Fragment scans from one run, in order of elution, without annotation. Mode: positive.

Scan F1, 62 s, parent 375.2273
375.2278   2568, 279.1362   2903, 270.1829   4976, 262.1396   3359, 261.1247   6021, 233.1293   10000, 205.1179   4827, 199.1797   2739, 171.1102   3787, 157.0940   2360, 136.0710   3469, 129.0977   3828, 116.0664   3123, 86.0896   9043

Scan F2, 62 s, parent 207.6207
199.1054   380, 171.1151   1089, 166.1201   735, 143.1146   4871, 143.0941   450, 130.0456   10000, 127.0847   386, 119.0628   437, 116.0634   462, 115.0823   2469, 101.0668   640, 86.0899   3572, 85.0387   646, 84.0376   6851

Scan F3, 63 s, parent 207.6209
199.1078   681, 189.0766   707, 183.1511   576, 171.1105   1100, 147.0748   716, 145.0839   603, 144.1131   585, 143.1148   8096, 131.0515   829, 130.0464   10000, 115.0819   2856, 86.0886   4209, 85.0412   603, 84.0375   9067

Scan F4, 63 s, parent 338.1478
311.1346   1840, 245.0775   8354, 235.0923   2139, 227.0638   2064, 217.0815   4309, 199.0711   5039, 185.0923   2042, 181.0591   2214, 157.0961   2632, 148.0576   10000, 130.0455   6865, 110.0656   2192, 102.0493   5596, 84.0374   7070

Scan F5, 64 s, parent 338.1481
298.1409   2404, 245.0770   9805, 235.0912   2249, 227.0673   3115, 217.0814   4456, 199.0717   3926, 185.0883   2544, 181.0597   2510, 157.0950   4229, 148.0577   8750, 130.0448   7749, 110.0648   1725, 102.0491   8154, 84.0372   10000

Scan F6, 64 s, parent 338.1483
298.1462   1853, 245.0786   9097, 235.0930   1772, 227.0654   3499, 217.0800   3672, 199.0696   2537, 185.0906   1620, 181.0589   1614, 167.0802   1766, 157.0942   1886, 148.0578   8833, 130.0465   4583, 102.0501   9277, 84.0373   10000

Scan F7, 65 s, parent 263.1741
246.0945   1494, 245.0928   10000, 244.1667   2490, 203.0823   3357, 175.0856   2123, 171.1124   728, 158.1377   674, 158.0566   942, 157.1295   2559, 130.0812   605, 91.0482   2544, 86.0913   2169, 84.0724   490, 84.0372   544

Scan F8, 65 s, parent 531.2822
531.2861   927, 528.2821   1080, 357.2165   523, 288.1567   602, 270.1461   1021, 261.1234   641, 245.1312   1228, 244.1298   10000, 197.1310   473, 147.0727   1987, 130.0463   1050, 110.0656   784, 86.0898   2159, 84.0379   799

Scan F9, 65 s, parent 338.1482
298.1404   3208, 245.0750   8950, 235.0906   2612, 227.0642   2102, 217.0814   2864, 199.0710   3687, 185.0931   2581, 181.0582   2219, 167.0803   2925, 157.0954   3765, 148.0578   10000, 130.0453   5640, 102.0495   8228, 84.0379   8730

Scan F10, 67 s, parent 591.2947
591.2939   10000, 518.2612   673, 517.7683   1035, 474.2576   1089, 361.2050   636, 333.1485   753, 332.1454   3503, 251.1491   2203, 244.1279   2133, 223.1538   2432, 178.1303   1396, 147.0712   636, 110.0643   3054, 86.0886   981

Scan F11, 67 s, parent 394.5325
376.1903   3167, 357.2023   1616, 309.1803   2686, 251.1493   2025, 223.1521   3721, 178.1307   2766, 148.0555   6060, 130.0444   4751, 129.0972   3247, 110.0652   10000, 102.0488   3538, 86.0893   1632, 84.0737   1993, 84.0373   4141

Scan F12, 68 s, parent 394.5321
376.6866   1504, 376.1914   3875, 357.2047   1365, 309.1793   1910, 251.1473   2710, 235.0937   1547, 223.1529   6021, 178.1312   3875, 148.0555   7388, 130.0461   3518, 110.0651   10000, 102.0481   5171, 84.0725   2517, 84.0364   6646

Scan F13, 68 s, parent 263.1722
245.0899   5317, 244.1630   3923, 203.0766   850, 175.0863   1356, 171.1028   1013, 158.1333   1537, 157.1299   10000, 147.0928   995, 130.0797   1646, 120.0774   850, 110.0662   1791, 87.0925   977, 86.0889   7036, 84.0690   832

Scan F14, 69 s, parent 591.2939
591.2933   10000, 582.2909   499, 474.2494   858, 424.7177   485, 361.1978   653, 333.1488   478, 332.1453   3254, 251.1495   1149, 244.1285   586, 240.1306   501, 223.1536   2338, 178.1314   1259, 129.0971   802, 110.0653   2338

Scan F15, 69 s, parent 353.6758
260.1945   4446, 245.0750   2708, 201.1226   1531, 175.0862   9448, 166.0813   1903, 147.1086   4568, 133.0538   1765, 130.0803   2448, 129.0970   2949, 127.0814   10000, 104.0464   2751, 86.0889   5166, 84.0724   2585, 82.0575   1661

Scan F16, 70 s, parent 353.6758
352.1514   1164, 260.1971   5347, 245.0745   1741, 175.0853   5142, 166.0816   1881, 147.1064   3994, 133.0550   2300, 130.0828   2169, 129.0960   1704, 127.0817   10000, 120.0745   2346, 104.0458   2048, 86.0888   5352, 84.0728   3223

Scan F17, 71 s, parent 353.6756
260.1965   4297, 245.0782   3677, 203.0839   2871, 187.0657   3059, 175.0860   7690, 147.1101   5552, 133.0548   4353, 130.0836   4316, 129.0956   2607, 127.0807   10000, 120.0741   6284, 104.0459   3733, 86.0897   7578, 84.0738   2739

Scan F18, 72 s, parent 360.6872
360.6863   7231, 289.1591   3040, 253.1290   1908, 227.1743   2661, 226.1132   1708, 199.1780   3333, 176.1147   1131, 156.0739   1295, 129.0969   3440, 116.0644   10000, 110.0654   5220, 102.0487   1131, 86.0886   6021, 84.0733   4487

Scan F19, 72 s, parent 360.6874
360.6877   9512, 303.1585   1735, 289.1570   5596, 227.1730   1945, 199.1816   2063, 176.1145   1393, 156.0774   1143, 136.0708   1261, 129.0972   5586, 116.0648   10000, 110.0654   7847, 102.0488   1879, 86.0889   4153, 84.0736   4480

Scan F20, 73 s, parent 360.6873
360.6874   10000, 355.1599   856, 289.1566   2981, 244.1314   976, 199.1757   1270, 176.1146   1644, 175.1059   715, 157.1281   976, 129.0963   3542, 116.0651   7319, 110.0653   4658, 86.0902   1731, 84.0741   1725, 84.0365   1779

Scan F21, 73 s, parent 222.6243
184.0933   1279, 174.0720   1810, 173.1247   3406, 170.0542   631, 153.0613   631, 135.0378   797, 130.0456   10000, 128.1020   731, 115.0804   1013, 113.9562   814, 102.0515   947, 101.0628   831, 86.0886   3787, 84.0366   8486

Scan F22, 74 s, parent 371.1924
371.1959   1038, 225.1201   1681, 197.1256   5815, 186.0806   1054, 148.0787   1038, 147.1081   1038, 147.0712   10000, 130.0444   6211, 129.0959   2438, 120.0769   1021, 87.0919   1285, 86.0883   6621, 84.0748   1153, 84.0369   2883

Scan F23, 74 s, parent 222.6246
199.1148   1250, 191.1199   849, 176.0678   920, 174.1244   1510, 174.0731   1203, 173.1263   7500, 167.1094   825, 166.1174   1721, 150.0507   825, 136.0852   1155, 130.0453   7900, 101.0658   1321, 86.0889   2971, 84.0361   10000

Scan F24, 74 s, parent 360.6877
360.6878   10000, 352.1815   1251, 303.1559   850, 289.1573   2981, 244.1256   774, 189.1203   792, 176.1160   1147, 143.1131   1077, 129.0965   3806, 116.0651   9697, 110.0654   4680, 86.0896   2649, 84.0742   1991, 84.0358   1048

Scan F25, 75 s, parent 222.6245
201.1167   1431, 199.1093   837, 192.1161   663, 173.1271   3525, 166.0500   628, 147.0727   960, 146.0607   611, 131.0421   611, 130.0444   10000, 115.0808   2303, 94.0384   576, 87.0497   960, 86.0889   3333, 84.0364   6982

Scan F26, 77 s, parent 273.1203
266.1226   2178, 256.1391   1643, 219.1053   2158, 209.0848   1445, 159.0892   2356, 155.0880   3684, 138.0637   1109, 130.0560   1544, 125.0689   2040, 116.0640   9087, 110.0655   10000, 86.0898   7485, 85.0209   4417, 84.0380   3801

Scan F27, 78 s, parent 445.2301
360.6852   390, 263.1048   3066, 246.1123   984, 245.1110   10000, 244.1262   2859, 215.1362   732, 201.1212   792, 173.1238   1842, 166.0495   459, 147.0714   1155, 130.0451   606, 128.1030   441, 86.0888   909, 84.0366   612

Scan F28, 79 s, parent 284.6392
227.1129   2795, 166.0577   978, 165.0618   1737, 156.0740   1038, 144.0601   1556, 143.1148   1227, 137.0696   1158, 132.0766   839, 127.0823   1118, 126.0498   3184, 110.0647   10000, 98.0523   1387, 86.0888   2825, 83.0522   1218

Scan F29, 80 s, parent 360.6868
360.6871   8135, 312.1582   446, 303.1543   958, 289.1570   3237, 253.1266   591, 251.1483   497, 176.1149   621, 156.0721   435, 129.0975   2141, 116.0646   10000, 110.0646   3711, 86.0890   839, 84.0726   1389, 84.0364   428

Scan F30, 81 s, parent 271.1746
259.1349   870, 186.1194   4504, 175.1146   2505, 174.1015   1009, 172.1141   1148, 156.0709   905, 155.0785   1687, 144.0756   835, 143.1131   2366, 142.0923   887, 127.0822   3252, 112.0682   4158, 86.0890   10000, 84.0733   1009

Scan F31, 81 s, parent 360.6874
360.6871   9536, 355.1605   550, 312.1577   688, 303.1546   1097, 289.1567   3708, 251.1487   574, 235.1180   550, 176.1160   686, 129.0976   2429, 116.0649   10000, 110.0652   4285, 86.0892   634, 84.0735   1660, 84.0362   550

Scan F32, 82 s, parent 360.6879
360.6879   7393, 355.1615   587, 303.1547   1116, 289.1588   3374, 226.1178   693, 181.0580   701, 176.1155   1422, 156.0726   493, 129.0975   3872, 116.0654   10000, 110.0654   7227, 86.0897   754, 84.0733   3101, 84.0366   1371

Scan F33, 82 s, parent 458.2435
456.3196   4092, 356.1873   991, 341.2553   3472, 240.1313   993, 229.1542   1711, 217.1152   1345, 204.1034   989, 203.1003   10000, 197.1638   900, 183.1462   1019, 129.0970   3892, 116.0648   1296, 86.0894   5747, 84.0730   3765

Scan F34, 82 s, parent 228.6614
211.1650   442, 210.1610   747, 200.1715   590, 197.1624   1553, 183.1459   2152, 157.1337   821, 138.1245   658, 129.0973   8672, 117.0687   416, 116.0648   10000, 101.1022   1000, 87.0942   395, 86.0889   4968, 84.0732   8926

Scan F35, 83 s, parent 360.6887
360.6890   8545, 303.1571   1238, 289.1580   3350, 239.1448   611, 235.1194   682, 226.1176   735, 209.0900   641, 176.1160   1164, 129.0973   4458, 116.0651   10000, 110.0651   6440, 86.0893   767, 84.0731   2522, 84.0366   912

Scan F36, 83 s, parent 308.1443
284.1406   6313, 275.1362   2969, 240.1310   4470, 222.1225   2262, 205.0961   2510, 188.0688   1653, 181.0929   1247, 150.0540   3928, 130.1007   1698, 129.0975   10000, 104.0463   4824, 102.0478   1270, 84.0725   3538, 84.0359   3186

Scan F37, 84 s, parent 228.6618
213.1575   304, 210.1529   475, 200.1694   862, 197.1626   1426, 183.1484   1996, 157.1317   1940, 130.0990   494, 129.0973   7129, 117.0697   558, 116.0654   10000, 101.1008   1021, 87.0932   437, 86.0894   4556, 84.0724   6025

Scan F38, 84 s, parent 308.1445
284.1413   8257, 275.1403   1805, 240.1325   3794, 222.1204   1621, 211.1154   1836, 205.0952   2698, 195.1128   1251, 181.0961   1456, 150.0527   3794, 139.0817   1857, 129.0967   10000, 104.0477   3467, 84.0740   6636, 84.0363   3015

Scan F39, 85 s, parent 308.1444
284.1425   10000, 275.1353   4868, 240.1347   4763, 222.1224   2744, 209.0896   1835, 205.0961   2937, 188.0696   1497, 171.0948   1497, 150.0550   4915, 129.0966   6860, 104.0469   5215, 102.0486   2148, 84.0726   5664, 84.0371   2759

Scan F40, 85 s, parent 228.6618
227.1063   547, 210.1616   757, 200.1736   443, 197.1642   1571, 183.1535   582, 157.1259   500, 138.1256   1036, 129.0982   6240, 117.0703   989, 116.0650   10000, 110.0676   477, 101.1033   477, 86.0883   2247, 84.0736   4390

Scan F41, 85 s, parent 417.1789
417.1795   10000, 415.2555   3726, 320.1239   7734, 316.1873   3525, 303.0979   4543, 284.1387   8755, 256.1434   7847, 197.1260   1594, 159.0882   6963, 144.0763   2791, 132.0768   2322, 130.0594   1691, 125.0656   4219, 86.0890   2076

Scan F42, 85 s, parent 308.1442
284.1440   10000, 275.1356   4773, 247.1092   2206, 240.1343   4797, 222.1239   3091, 211.1147   1794, 209.0902   2712, 205.0942   2283, 195.1079   1648, 150.0538   4548, 129.0976   8779, 104.0465   7056, 84.0741   7427, 84.0372   3623

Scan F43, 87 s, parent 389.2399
389.2406   4697, 276.1552   3008, 271.1858   1870, 270.1812   10000, 229.1552   8999, 225.1586   2913, 219.1324   7373, 201.1206   2040, 171.1107   8521, 157.0933   2625, 129.0971   5664, 120.0615   2455, 86.0897   8926, 84.0734   2220

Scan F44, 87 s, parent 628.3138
628.3123   10000, 625.2505   189, 446.2457   171, 385.1544   227, 314.1133   759, 245.1658   393, 244.1644   1683, 226.1550   174, 147.1080   927, 141.0963   215, 130.0814   444, 129.0970   475, 104.0466   1307, 84.0737   593

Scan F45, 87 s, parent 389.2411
389.2421   2781, 276.1551   1830, 270.1813   5210, 258.1441   2280, 244.1264   1460, 242.1848   1730, 229.1534   8281, 225.1590   2549, 219.1311   5308, 171.1090   6201, 157.0919   2040, 129.0976   4451, 120.0585   1689, 86.0887   10000

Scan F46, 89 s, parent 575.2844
575.2862   10000, 573.2862   1102, 543.2104   1185, 470.2420   999, 429.2246   713, 428.2128   3506, 373.1727   1108, 331.1588   3792, 314.1361   1037, 245.1257   3660, 244.1279   916, 226.1165   1388, 217.1306   2502, 120.0754   3489

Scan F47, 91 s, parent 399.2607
356.6901   233, 244.1285   288, 217.1210   443, 213.1482   338, 203.1039   331, 197.0862   253, 188.1047   502, 187.1046   10000, 185.1630   1895, 159.0729   292, 157.1298   210, 129.0987   354, 108.0445   198, 86.0896   1015

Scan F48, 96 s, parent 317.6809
286.1617   1932, 244.1280   3909, 227.1006   2041, 199.1418   1987, 173.1247   6704, 171.1473   3062, 147.0719   2371, 142.0825   1675, 136.0704   10000, 130.0450   2610, 129.0965   5723, 86.0895   3157, 84.0725   3362, 84.0373   3210

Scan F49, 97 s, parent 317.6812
292.1642   1809, 286.1661   1765, 244.1277   5332, 227.1012   2639, 201.1208   1478, 173.1248   4402, 171.1450   1755, 148.0551   1187, 147.0724   1925, 136.0710   10000, 130.0452   1602, 129.0972   4749, 86.0889   1848, 84.0736   1886

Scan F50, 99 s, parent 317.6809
292.1649   2141, 256.1643   1261, 244.1275   5991, 227.1009   2242, 173.1249   2391, 147.0724   1908, 136.0706   10000, 130.0453   1897, 129.0967   4463, 119.0428   1170, 102.0482   1156, 91.0472   935, 84.0733   1859, 84.0368   1495

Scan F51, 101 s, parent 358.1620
289.1577   2084, 243.1337   3997, 227.1011   1548, 225.1220   1499, 215.1372   10000, 197.1252   6963, 134.0396   1615, 129.0962   3845, 118.0799   4521, 116.0645   8428, 110.0657   5200, 86.0886   4692, 84.0721   2023, 84.0371   2969

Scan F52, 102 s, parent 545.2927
545.2967   909, 357.2161   442, 346.1792   411, 345.1783   2214, 296.1494   462, 284.1615   899, 245.1307   1146, 244.1264   10000, 226.1166   570, 171.0720   529, 147.0721   2776, 130.0439   1079, 110.0678   421, 86.0885   1691

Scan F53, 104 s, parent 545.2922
545.2878   845, 543.2751   478, 399.2205   435, 360.6908   618, 357.2099   599, 345.1699   497, 300.1542   448, 284.1617   578, 247.1250   413, 245.1307   1221, 244.1271   10000, 147.0714   1301, 116.0646   394, 86.0889   1110

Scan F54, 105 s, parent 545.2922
545.2842   610, 543.2734   596, 399.2239   931, 357.2108   619, 345.1748   607, 300.1530   2474, 247.1244   1472, 245.1288   1344, 244.1269   10000, 187.0640   799, 148.0568   496, 147.0711   1281, 130.0448   736, 86.0886   2539

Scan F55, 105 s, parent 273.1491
244.1223   1500, 189.0836   1459, 187.0674   3542, 169.0384   1333, 167.9799   1333, 156.0702   1666, 143.1122   1417, 130.0444   10000, 129.0968   2666, 127.0413   1666, 115.0812   3374, 86.0903   3792, 86.0510   1500, 84.0356   5791

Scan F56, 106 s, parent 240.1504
236.0780   807, 235.1150   2856, 234.1270   2515, 229.1189   931, 218.0292   901, 211.0772   1180, 199.1442   1646, 192.0194   1211, 166.0583   1428, 122.0029   1025, 116.0630   963, 110.0665   2827, 110.0409   1211, 86.0876   10000

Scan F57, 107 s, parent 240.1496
235.1167   1941, 234.1239   2893, 223.1583   1025, 210.0575   1025, 192.0356   1465, 190.1289   1318, 181.0634   1062, 166.0551   4248, 162.0192   1355, 157.1019   1099, 116.0633   1428, 111.0639   989, 110.0653   7144, 86.0883   10000

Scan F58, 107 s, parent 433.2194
433.2163   10000, 249.0795   497, 231.1084   1063, 229.1490   768, 215.0941   445, 201.1181   595, 158.0901   1032, 138.0477   686, 129.0964   618, 121.0800   550, 120.0722   3438, 116.0658   528, 86.0890   1477, 84.0723   610

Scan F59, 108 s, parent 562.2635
562.2626   10000, 449.1813   3232, 429.2292   4292, 348.1337   8301, 296.1913   8027, 249.0666   3108, 215.1337   5322, 215.0968   4067, 201.1159   1354, 197.1240   4119, 187.1391   2426, 173.1234   3042, 142.1156   1135, 86.0873   3323

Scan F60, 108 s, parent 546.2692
399.2186   3879, 371.2236   1399, 360.2070   1444, 301.1524   1542, 300.1494   10000, 272.1551   1403, 247.1228   6304, 244.1242   5181, 213.1575   1293, 187.0652   3875, 159.0714   2262, 148.0539   1229, 141.0575   980, 86.0878   8247

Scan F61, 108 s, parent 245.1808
245.1817   3254, 217.1263   715, 199.1601   687, 142.0441   477, 132.0963   2118, 130.0641   435, 130.0428   757, 126.0496   449, 120.0720   1571, 103.0469   519, 87.0918   1038, 86.0883   10000, 85.9983   505, 84.0636   575

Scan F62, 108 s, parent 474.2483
474.2420   4419, 411.2169   2095, 375.1806   2925, 344.1537   1597, 343.1566   6079, 326.1270   1954, 261.1394   5542, 244.0848   6118, 243.1264   5771, 229.1499   1775, 214.1123   10000, 132.0929   1826, 127.0787   1635, 86.0871   2861

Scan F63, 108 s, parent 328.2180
326.2042   2253, 229.1479   3030, 215.1360   518, 214.1618   1256, 213.1573   3701, 211.1029   892, 186.1612   939, 185.1589   6519, 141.0929   623, 116.0626   10000, 110.0628   681, 86.0875   8569, 84.0719   614, 84.0359   652

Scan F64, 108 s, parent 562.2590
562.2582   10000, 449.1753   2744, 429.2252   3474, 348.1308   8774, 296.1888   9243, 263.1317   1024, 249.0652   2732, 215.1316   6948, 215.0945   2563, 201.1179   1512, 197.1211   4578, 187.1373   2791, 173.1217   3562, 86.0873   4243

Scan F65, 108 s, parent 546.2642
399.2162   4854, 371.2248   1533, 360.2036   1175, 301.1512   1055, 300.1475   9028, 272.1553   1908, 247.1216   5586, 244.1208   1565, 213.1532   1726, 187.0638   2974, 159.0684   2111, 148.0525   988, 141.0583   1616, 86.0872   10000

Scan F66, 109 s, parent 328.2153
326.2000   759, 229.1476   2578, 214.1568   637, 213.1517   6118, 211.0970   525, 186.1573   609, 185.1581   8979, 183.1434   665, 129.0926   975, 117.0624   825, 116.0626   10000, 110.0628   778, 86.0873   5996, 84.0723   637

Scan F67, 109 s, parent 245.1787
245.1775   1140, 241.0006   614, 237.0854   614, 228.0902   632, 217.1286   579, 201.1154   597, 199.1726   1000, 132.0920   1035, 129.0936   544, 120.0726   1473, 91.0464   754, 86.0864   10000, 84.0707   1070, 84.0344   1772

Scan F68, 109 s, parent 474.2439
474.2422   5835, 457.2267   2479, 411.2170   3457, 375.1783   2445, 344.1554   2732, 343.1541   6255, 261.1372   4958, 244.0836   4199, 243.1246   4299, 215.1051   2428, 214.1112   10000, 186.1167   2361, 102.0455   2749, 86.0867   5635

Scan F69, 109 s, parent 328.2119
328.2086   330, 326.1971   737, 230.1483   264, 229.1448   1310, 214.1530   516, 213.1514   5610, 209.0886   277, 186.1586   1437, 185.1565   9604, 117.0672   252, 116.0614   10000, 110.0625   246, 86.0859   5312, 84.0692   320

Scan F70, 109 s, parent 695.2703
695.2670   10000, 677.2609   1343, 578.1926   3794, 560.1849   1802, 435.1941   1649, 431.1535   1099, 300.1184   1162, 261.0809   2090, 233.0861   4351, 203.0903   1027, 188.0648   2495, 181.0503   1243, 171.0682   1036, 104.0421   1666

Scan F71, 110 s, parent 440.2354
440.2321   3579, 343.1850   2050, 326.1696   1260, 230.1510   1852, 229.1438   8813, 227.1035   1235, 213.1142   10000, 212.0944   7261, 200.1311   1926, 184.0965   1456, 167.0693   1309, 128.1028   1704, 125.0621   2815, 84.0326   1456

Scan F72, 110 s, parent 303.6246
245.0734   1415, 231.0875   2578, 203.0979   3523, 185.1202   2957, 157.1242   6855, 156.0712   1572, 147.0651   1289, 140.0610   2673, 129.0929   2107, 120.0688   2327, 110.0575   2452, 102.0454   1604, 86.0865   10000, 84.0342   3020

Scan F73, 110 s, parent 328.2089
326.1962   436, 230.1440   193, 229.1419   731, 214.1578   616, 213.1493   5171, 186.1579   760, 185.1540   8779, 129.0906   185, 118.0723   129, 117.0626   824, 116.0598   10000, 87.0873   233, 86.0854   4624, 84.0696   214

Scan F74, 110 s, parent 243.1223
243.1233   629, 226.1193   367, 225.1131   3601, 217.1247   599, 215.1293   629, 198.1228   1639, 197.1181   10000, 152.0946   359, 129.0589   1153, 120.0707   1055, 116.0608   494, 86.0856   5874, 84.0700   374, 84.0337   2993

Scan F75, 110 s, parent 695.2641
695.2627   10000, 578.1869   3425, 560.1795   1880, 449.1531   1063, 435.1888   2343, 348.1673   1201, 262.0807   1132, 261.0767   1812, 233.0847   2974, 229.1099   1270, 203.0908   1506, 188.0616   1191, 171.0640   1614, 104.0413   1812

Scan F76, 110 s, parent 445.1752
299.1085   1740, 258.0971   4102, 241.0747   1318, 213.1090   3623, 201.1140   1609, 185.1183   2174, 147.0676   9419, 142.0775   2507, 130.0410   3030, 128.0956   1898, 102.0439   10000, 101.0593   1855, 86.0844   2275, 84.0333   4275

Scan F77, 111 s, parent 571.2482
428.1966   1582, 385.1511   1790, 367.1458   3359, 331.1482   2240, 286.0894   1536, 268.0823   2303, 258.0968   756, 245.1159   1316, 217.1204   1028, 201.1142   1028, 187.0978   10000, 185.0449   3325, 143.0350   906, 120.0708   1421

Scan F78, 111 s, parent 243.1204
243.1198   1027, 226.1151   332, 225.1111   5190, 198.1183   875, 197.1159   10000, 169.1200   145, 141.0597   186, 130.0387   378, 129.0547   1788, 102.0447   285, 87.0884   265, 86.0850   3757, 85.0297   198, 84.0323   2246

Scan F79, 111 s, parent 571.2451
428.1918   1434, 385.1546   1127, 367.1405   2396, 357.1597   820, 331.1441   1338, 286.0876   1979, 268.0798   1920, 245.1167   1331, 226.1040   717, 201.1117   745, 188.0982   1086, 187.0952   10000, 185.0431   2378, 120.0704   1255

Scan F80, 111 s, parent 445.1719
316.1175   1248, 312.1720   1185, 299.1071   1185, 258.0868   1164, 247.1162   1133, 241.0690   1342, 229.1403   915, 213.1093   1860, 195.0998   1611, 157.1232   1736, 147.0645   10000, 130.0393   3066, 102.0432   4824, 84.0325   2993

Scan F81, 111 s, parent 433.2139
433.2194   10000, 336.1714   693, 328.1685   665, 254.1330   800, 239.1218   819, 229.1065   2418, 205.1076   1300, 201.1132   1272, 155.0701   1021, 138.0408   771, 129.0903   838, 127.0769   838, 110.0604   703, 86.0835   2148

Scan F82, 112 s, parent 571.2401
428.1887   956, 385.1475   1953, 367.1398   2898, 357.1529   659, 339.1472   558, 331.1429   643, 286.0857   1978, 268.0763   1610, 245.1125   912, 240.0851   881, 188.0971   772, 187.0940   10000, 185.0429   1288, 120.0690   970

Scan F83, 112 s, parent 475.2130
475.2129   10000, 457.2151   2705, 376.1537   6328, 344.1208   7900, 343.1732   3381, 245.0593   5337, 243.1176   4783, 230.0933   2610, 229.0814   2922, 215.0878   4807, 214.1053   6016, 197.1166   2874, 102.0419   3115, 86.0837   7534

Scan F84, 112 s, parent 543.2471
374.1514   1267, 373.1509   10000, 313.1363   712, 302.1161   1317, 300.1368   828, 259.0738   853, 258.0933   862, 244.1152   1235, 226.0999   1077, 198.1025   978, 148.0499   895, 143.1043   1127, 115.0741   928, 86.0850   1798

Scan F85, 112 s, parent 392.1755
392.1710   2783, 245.1040   10000, 244.1144   4233, 244.0756   2218, 217.1058   2944, 195.0999   2581, 130.0376   2864, 129.0842   4314, 126.0423   2299, 120.0683   4194, 110.0574   2137, 86.0846   4839, 84.0692   8750, 84.0327   4275

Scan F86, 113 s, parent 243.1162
243.1179   1460, 226.1087   330, 225.1067   6211, 215.1237   255, 198.1169   1617, 197.1130   10000, 169.1206   248, 130.0375   593, 129.0520   1588, 120.0671   447, 87.0863   507, 86.0831   3364, 85.0332   293, 84.0313   2571

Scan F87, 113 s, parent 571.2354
428.1859   800, 385.1444   1737, 367.1357   2805, 357.1513   586, 339.1441   673, 331.1386   539, 286.0828   1843, 268.0746   2354, 245.1098   792, 240.0813   473, 188.0970   586, 187.0929   10000, 185.0402   2290, 120.0678   720

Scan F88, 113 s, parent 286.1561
229.1366   427, 217.1165   671, 207.1096   579, 171.0993   1351, 167.1030   417, 156.0582   468, 144.1097   823, 143.1035   2896, 129.0935   803, 120.0673   1595, 117.0627   376, 116.0575   10000, 88.0266   559, 86.0837   2063

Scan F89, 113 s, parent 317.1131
300.1473   1472, 286.1469   5054, 254.1468   1528, 148.0474   10000, 143.1039   3889, 142.0730   5249, 130.0360   4333, 129.0901   1306, 120.0665   1917, 116.0597   2527, 115.0339   1306, 102.0418   5752, 86.0827   1500, 84.0310   4861

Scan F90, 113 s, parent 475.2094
475.2118   10000, 376.1478   5615, 344.1235   6523, 343.1708   4958, 316.1327   3306, 251.0636   5083, 245.0580   4639, 243.1194   2437, 231.0817   2585, 217.0625   2754, 203.0865   3369, 181.0799   3179, 104.0383   2605, 86.0832   5381

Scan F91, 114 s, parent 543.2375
543.2402   444, 374.1466   1903, 373.1441   10000, 356.1182   429, 259.0723   437, 258.0891   741, 244.1088   454, 227.1023   331, 226.0995   1658, 198.1053   391, 143.1005   370, 130.0347   287, 115.0728   403, 86.0827   335

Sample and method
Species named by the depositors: Homo sapiens
MS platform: maXis
Extract: SPE, 100% methanol elution
Setting: aerobic
Strain: Lactobacillus crispatus 125-2-CHN
Medium: tryptic soy broth
Material: culture supernatant
Method: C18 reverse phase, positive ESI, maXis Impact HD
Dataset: HMP cultures full set
Tags: bacteria, cultures, gut
